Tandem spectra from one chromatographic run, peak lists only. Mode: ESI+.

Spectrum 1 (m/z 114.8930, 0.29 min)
69.0697 462
72.0562 274
72.0806 999
74.0963 620
79.0540 941
96.0807 696
97.0647 281
101.0307 265

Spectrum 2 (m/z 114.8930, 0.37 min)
54.9343 264
69.0697 315
72.0806 999
74.0965 617
79.0542 993
96.0806 682
114.8930 285

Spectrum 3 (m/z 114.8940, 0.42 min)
72.0807 999
74.0963 744
79.0540 679
96.0807 573
114.8925 385

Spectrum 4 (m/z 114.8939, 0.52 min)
69.0698 285
72.0806 849
74.0963 386
79.0541 999
96.0807 641

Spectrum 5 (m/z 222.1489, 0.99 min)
98.9753 999
116.9858 548
134.9963 187
140.0017 142
158.0122 108

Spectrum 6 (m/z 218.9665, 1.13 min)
72.0470 64
136.9399 999
160.0753 168
162.0959 55

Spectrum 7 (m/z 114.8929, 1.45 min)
72.0807 999
74.0964 331
79.0541 312
96.0807 316

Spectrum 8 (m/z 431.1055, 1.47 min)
68.0710 38
112.8955 113
131.1334 42
136.0177 38
196.1270 40
257.0156 999
377.4519 43

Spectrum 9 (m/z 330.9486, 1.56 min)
52.4845 54
62.1303 48
64.5582 48
67.2132 52
67.5621 47
85.6815 52
89.5006 45
90.8302 46
99.7844 53
102.9065 45
110.0922 51
112.8957 999
126.6782 47
166.3777 47
173.4721 177
173.4817 126
177.2628 45
210.5440 47
281.4783 49

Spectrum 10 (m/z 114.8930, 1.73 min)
64.9097 272
69.0698 539
72.0806 914
74.0963 543
76.1070 273
79.0541 999
95.0490 290
96.0806 886

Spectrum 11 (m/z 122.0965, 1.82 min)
77.0386 63
79.0543 136
95.0491 119
103.0542 123
105.0448 40
105.0698 999

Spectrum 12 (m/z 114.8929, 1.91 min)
50.0460 257
53.9806 265
57.9359 312
62.9630 295
72.0806 819
74.0963 397
76.8970 282
79.0541 999
80.0573 319
96.0808 481

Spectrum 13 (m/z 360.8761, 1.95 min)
58.0785 67
105.0330 93
105.9919 78
107.0429 55
110.9986 57
112.8957 999
114.8924 66
139.0963 60
139.1383 62
175.9075 58
181.0247 69
194.8168 72

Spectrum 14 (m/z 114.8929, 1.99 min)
51.0348 293
66.9059 286
72.0807 470
74.0599 296
74.0963 388
79.0541 999
96.0809 724

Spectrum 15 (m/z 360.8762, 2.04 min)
55.0242 54
68.0948 56
105.0333 65
112.8956 999
166.1107 63

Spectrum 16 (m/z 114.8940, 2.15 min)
69.0697 382
72.0806 894
79.0541 999
96.0808 655

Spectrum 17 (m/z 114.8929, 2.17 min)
60.9244 334
65.0301 331
69.0698 520
72.0807 766
74.0597 364
74.0963 476
79.0540 999
82.0464 307
94.9958 299
96.0806 684

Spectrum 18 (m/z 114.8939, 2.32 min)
69.0698 621
72.0807 857
74.0964 681
79.0112 359
79.0541 999
96.0807 924

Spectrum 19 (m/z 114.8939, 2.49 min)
69.0697 523
72.0807 821
74.0961 584
79.0540 999
94.0534 259
96.0805 900

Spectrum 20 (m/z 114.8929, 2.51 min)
69.0698 388
72.0806 601
79.0541 999
96.0806 837
114.8928 414

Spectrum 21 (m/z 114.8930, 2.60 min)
69.0696 362
72.0806 881
74.0598 331
74.0964 450
79.0540 999
96.0805 968

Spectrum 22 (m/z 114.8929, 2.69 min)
57.0891 272
69.0698 524
72.0806 573
79.0541 999
96.0805 564
97.0645 278
114.8925 419

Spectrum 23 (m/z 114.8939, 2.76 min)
62.0724 286
69.0698 340
72.0806 999
74.0962 408
79.0542 673
85.9480 296
96.0808 623

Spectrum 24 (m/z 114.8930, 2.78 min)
69.0697 567
72.0806 999
74.0963 385
79.0542 540
92.9515 258
96.0807 554
112.8394 254
114.8928 293

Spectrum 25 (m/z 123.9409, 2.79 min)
82.0524 562
83.0602 999
107.0604 376

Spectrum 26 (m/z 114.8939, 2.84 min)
69.0698 446
72.0806 931
74.0598 259
79.0540 999
96.0806 924

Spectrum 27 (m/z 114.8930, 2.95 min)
50.9902 293
69.0698 429
70.0651 287
72.0806 999
74.0961 270
79.0540 990
96.0807 646
104.0844 264
108.1404 264

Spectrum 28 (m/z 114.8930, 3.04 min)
69.0698 581
72.0806 899
74.0598 326
79.0540 999
86.0961 331
96.0806 469
97.0646 616

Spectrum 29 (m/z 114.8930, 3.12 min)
69.0699 571
72.0806 888
74.0963 357
79.0541 999
96.0806 834
106.9995 300
114.8928 314

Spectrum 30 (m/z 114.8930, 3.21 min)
62.9468 265
67.0543 287
72.0807 830
74.0963 368
79.0540 999
81.9348 298
96.0806 358
114.8925 291

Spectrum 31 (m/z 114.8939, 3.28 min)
69.0698 331
72.0806 805
79.0540 999
83.9056 281
96.0807 528

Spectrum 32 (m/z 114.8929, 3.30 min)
69.0697 439
72.0807 626
79.0541 999
83.0721 293
88.9519 357
96.0805 737
114.8925 352

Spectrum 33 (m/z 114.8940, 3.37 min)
69.0698 656
72.0806 999
74.0962 290
79.0541 799
96.0805 895

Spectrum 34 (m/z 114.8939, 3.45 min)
69.0699 535
72.0806 999
79.0542 994
84.0380 309
96.0807 680
97.0649 457
106.9089 453

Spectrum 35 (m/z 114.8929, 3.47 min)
69.0698 430
72.0807 795
74.0599 339
74.0963 540
76.0797 330
79.0540 999
96.0807 731
97.0641 343

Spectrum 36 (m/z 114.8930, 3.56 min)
69.0698 632
71.0491 276
72.0806 999
72.0827 308
79.0541 879
79.1023 285
96.0807 826
114.8937 331

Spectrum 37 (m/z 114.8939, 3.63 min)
59.0136 270
61.0296 325
69.0698 670
72.0806 999
74.0598 254
79.0541 762
96.0806 638
112.9578 251

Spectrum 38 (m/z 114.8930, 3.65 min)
69.0697 571
72.0807 717
74.0600 462
74.0963 463
76.9032 346
79.0541 999
96.0807 963

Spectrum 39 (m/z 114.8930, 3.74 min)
53.9599 356
69.0697 639
72.0806 638
72.0887 298
79.0541 999
90.0746 314
96.0806 768

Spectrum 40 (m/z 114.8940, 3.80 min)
69.0698 428
72.0806 911
74.0600 296
79.0540 999
96.0806 700
110.0940 266

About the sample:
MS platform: Thermo Fusion
Sample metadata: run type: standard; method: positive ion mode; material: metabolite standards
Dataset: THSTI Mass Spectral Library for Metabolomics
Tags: metabolomics, standards
